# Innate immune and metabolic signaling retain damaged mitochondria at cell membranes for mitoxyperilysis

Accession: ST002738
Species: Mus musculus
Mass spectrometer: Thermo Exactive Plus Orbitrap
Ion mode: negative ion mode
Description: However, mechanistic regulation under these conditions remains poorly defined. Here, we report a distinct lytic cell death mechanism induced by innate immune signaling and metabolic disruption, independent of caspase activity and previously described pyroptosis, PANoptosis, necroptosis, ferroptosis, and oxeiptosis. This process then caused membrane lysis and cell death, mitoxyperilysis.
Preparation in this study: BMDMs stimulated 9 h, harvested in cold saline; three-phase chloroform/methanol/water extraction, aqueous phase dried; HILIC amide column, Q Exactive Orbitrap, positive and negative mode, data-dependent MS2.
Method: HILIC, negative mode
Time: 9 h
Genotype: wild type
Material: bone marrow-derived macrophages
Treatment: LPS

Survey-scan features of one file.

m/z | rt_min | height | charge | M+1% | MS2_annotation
114.9363 | 0.21 | 3.6e6 | 1 | 1 |
125.8997 | 0.21 | 3.2e6 | 1 | 0 |
298.9428 | 2.14 | 1.6e7 | 1 | 4 |
188.9863 | 2.23 | 2.2e6 | 1 | 5 | C6H5O5S-
187.0070 | 2.27 | 1.7e7 | 1 | 7 |
293.1790 | 2.27 | 1.5e6 | 1 | 14 | C14H29O4S-
265.1476 | 2.31 | 7.6e6 | 1 | 13 |
172.9914 | 2.31 | 5.6e6 | 1 | 6 | C6H6O4S [M-H]-
353.0489 | 2.31 | 2.9e6 | 1 | 18 |
465.3041 | 2.35 | 5.2e6 | 1 | 31 |
168.9894 | 2.35 | 5.0e6 | 1 | 2 |
146.9084 | 2.35 | 1.7e6 | 1 | 2 |
371.0594 | 2.35 | 1.5e6 | 1 | 18 | C19H15O6S-
212.9792 | 2.35 | 1.3e6 | - | - |
273.1269 | 2.43 | 4.0e6 | 2 | 26 |
126.9050 | 2.43 | 2.2e6 | - | - |
200.9994 | 2.43 | 1.9e6 | 1 | 3 |
114.9363 | 2.43 | 1.8e6 | - | - |
165.0227 | 2.47 | 1.1e7 | 1 | 5 | C5H9O4S-
277.0174 | 2.56 | 8.1e6 | 1 | 14 | C13H9O5S-
339.1999 | 2.60 | 2.1e6 | 1 | 18 |
325.1842 | 2.64 | 4.8e6 | 1 | 18 |
311.1685 | 2.68 | 5.0e6 | 1 | 18 |
82.9539 | 2.72 | 2.4e6 | - | - |
297.1528 | 2.72 | 2.4e6 | 1 | 16 |
125.8998 | 2.72 | 2.0e6 | - | - |
112.9856 | 2.76 | 2.7e6 | 1 | 1 |
307.0974 | 3.18 | 9.6e7 | 1 | 21 | C19H15O4-
353.0488 | 3.18 | 1.5e6 | 1 | 20 |
110.9757 | 3.22 | 1.2e7 | 1 | 1 |
250.1447 | 3.38 | 1.2e7 | 1 | 16 |
125.8998 | 3.51 | 2.1e6 | - | - |
233.1545 | 3.76 | 3.4e6 | 1 | 15 |
125.8997 | 3.76 | 2.2e6 | - | - |
205.1597 | 3.84 | 3.0e6 | 1 | 15 |
165.0557 | 4.41 | 4.2e6 | 1 | 9 |
146.9660 | 4.45 | 1.4e6 | - | - |
61.9878 | 4.58 | 1.0e8 | 1 | 0 |
207.0121 | 4.62 | 1.8e6 | 1 | 8 |
353.0490 | 4.62 | 1.5e6 | 1 | 18 |
